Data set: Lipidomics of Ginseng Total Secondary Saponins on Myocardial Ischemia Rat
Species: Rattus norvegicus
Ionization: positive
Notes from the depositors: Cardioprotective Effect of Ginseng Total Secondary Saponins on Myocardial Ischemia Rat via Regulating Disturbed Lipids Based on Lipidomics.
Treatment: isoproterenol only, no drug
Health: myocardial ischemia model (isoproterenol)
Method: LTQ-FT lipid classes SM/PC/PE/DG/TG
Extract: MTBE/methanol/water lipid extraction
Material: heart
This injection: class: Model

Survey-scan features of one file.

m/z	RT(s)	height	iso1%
959.609	509	7.2e4	35
572.371	509	5.2e4	-
502.290	509	3.7e4	-
482.361	509	2.9e4	-
827.439	510	2.5e4	-
403.232	512	7.4e4	17
440.314	512	1.4e4	-
705.268	512	1.1e4	-
552.306	515	4.0e4	31
1060.644	515	1.2e4	-
532.331	516	1.1e4	-
510.355	517	7.9e4	22
451.282	517	3.0e4	-
473.264	518	1.0e4	-
548.371	520	2.8e4	26
583.324	521	2.1e4	-
618.361	522	8.9e4	30
468.308	522	6.9e4	22
601.334	522	6.2e4	29
508.376	522	5.8e4	30
623.316	522	4.0e4	26
644.207	522	3.3e4	45
704.265	522	2.7e4	-
712.195	522	2.3e4	-
506.324	523	1.7e4	-
526.314	527	1.1e5	23
548.296	528	2.3e4	25
712.245	529	1.3e4	-
556.339	530	1.9e4	-
814.577	537	4.4e4	42
701.493	537	4.1e4	36
679.511	537	3.4e4	33
792.595	537	1.8e4	-
425.214	537	1.7e4	-
696.537	537	1.2e4	-
513.319	540	2.2e4	-
530.345	540	1.4e4	-
482.324	541	1.1e5	-
504.306	541	1.9e4	-
532.339	545	1.5e4	-
524.371	548	2.8e6	27
1047.735	548	2.6e5	62
546.353	548	2.0e5	26
1069.717	549	2.2e4	-
562.327	549	1.5e4	-
524.379	550	1.2e4	-
1005.688	551	1.6e5	60
482.324	554	1.3e6	25
963.640	554	6.9e5	51
504.306	554	6.8e4	-
985.623	554	3.8e4	-
701.492	554	2.0e4	-
956.596	560	2.7e4	39
934.614	561	1.4e5	49
922.614	561	2.8e4	-
905.587	562	7.2e4	46
550.387	562	4.3e4	32
470.324	562	2.5e5	27
453.297	562	1.8e5	22
475.279	562	6.6e4	23
435.287	562	3.4e4	-
927.569	562	3.1e4	-
540.329	562	1.0e4	-
680.515	563	1.5e4	-
508.340	565	3.2e4	30
510.392	568	1.3e4	-
468.345	575	1.1e4	-
686.572	576	2.6e4	37
538.387	577	3.4e4	31
691.528	577	1.9e4	44
792.595	580	2.3e4	-
425.214	581	1.3e4	-
496.340	583	3.6e4	25
518.322	583	1.1e4	-
482.324	587	1.1e4	-
701.493	590	1.2e5	32
814.577	590	1.1e5	46
743.559	590	2.6e4	-
738.604	590	2.0e4	-
927.661	590	1.9e4	58
717.468	590	1.2e4	-
461.264	594	1.5e4	-
591.296	594	1.3e4	-
425.214	600	1.2e4	-
654.331	605	3.3e4	38
552.402	605	1.8e4	26
510.355	610	3.8e4	25
425.215	610	1.2e4	-
536.371	616	9.8e3	-
717.467	624	1.0e4	-
830.550	624	9.7e3	-
792.594	626	3.4e4	52
927.661	626	2.5e4	60
809.621	626	1.5e4	-
814.577	627	1.4e5	44
702.496	629	5.0e4	23
603.268	629	1.2e4	-
524.371	629	1.2e4	-
733.452	631	1.2e4	-
701.493	634	1.4e5	-
717.457	637	2.6e5	47
738.387	637	4.3e4	47
449.303	637	2.3e4	-
490.426	637	1.4e4	-
489.295	638	8.9e4	25
467.313	639	1.0e5	22
484.340	639	4.7e4	-
505.269	640	1.1e4	-
814.577	646	1.4e5	42
679.511	646	9.9e4	38
792.595	646	4.6e4	52
696.537	646	2.4e4	50
927.661	646	2.2e4	-
948.504	646	1.4e4	-
510.451	647	1.5e4	-
942.546	650	2.9e5	48
925.520	650	1.5e5	49
947.502	650	4.3e4	-
403.232	650	3.7e4	-
809.621	650	2.1e4	-
907.508	650	1.3e4	-
442.389	654	5.5e4	24
463.318	655	1.2e4	-
564.402	657	1.1e4	-
928.665	659	1.1e4	-
477.394	660	1.4e4	-
803.542	664	3.5e5	48
798.587	664	1.2e5	54
429.240	664	1.0e5	26
819.517	664	6.8e4	45
495.405	664	1.3e4	-
517.386	664	9.9e3	-
413.266	667	2.0e5	21
454.293	667	6.2e4	27
675.676	667	4.2e4	41
425.214	667	1.7e4	-
944.562	672	3.3e4	56
880.509	672	2.7e4	34
403.233	673	4.5e4	-
863.483	673	1.6e4	-
930.525	674	2.2e4	-
485.360	675	1.6e4	-
463.378	676	1.2e5	27
942.546	677	2.8e5	55
925.520	677	1.2e5	57
814.577	677	9.0e4	-
947.502	677	2.9e4	55
927.660	678	2.3e4	52
835.521	679	2.8e4	-
856.509	679	2.6e4	47
883.528	680	3.3e5	27
599.503	680	4.8e4	-
512.467	680	3.1e4	-
696.537	680	3.0e4	-
810.625	681	2.0e4	-
905.679	681	1.6e4	-
441.263	681	1.6e4	-
600.506	683	2.4e4	-
697.541	683	1.1e4	-
882.525	684	6.7e5	-
865.498	684	3.9e5	49
887.480	684	8.4e4	56
473.318	684	3.3e4	-
884.548	684	2.9e4	-
476.329	686	2.4e4	-
865.462	688	1.1e4	-
809.621	689	4.2e4	-
696.537	689	3.0e4	-
905.679	689	1.7e4	-
860.543	690	3.3e4	62
836.543	694	4.3e4	50
868.509	696	3.4e4	-
801.552	696	1.1e5	45
943.549	696	1.7e4	93
612.446	696	1.6e4	-
851.483	698	1.7e4	-
887.562	698	1.6e4	-
925.519	698	1.4e4	-
865.463	698	1.1e4	-
788.543	700	3.8e4	-
679.511	704	1.5e5	35
792.595	704	7.7e4	51
809.622	704	3.8e4	-
828.553	704	3.6e4	-
829.556	704	3.1e4	-
878.569	705	2.7e5	59
675.543	705	2.4e5	47
754.537	706	2.0e5	41
884.542	706	1.5e5	54
728.521	706	4.5e4	-
887.480	707	3.0e5	43
889.497	707	2.5e5	44
865.499	707	2.1e5	59
867.515	707	1.8e5	45
469.365	707	1.5e5	-
429.373	707	1.4e5	-
927.660	707	4.8e4	-
701.558	708	3.2e6	42
778.537	708	4.0e5	46
723.540	708	2.6e5	41
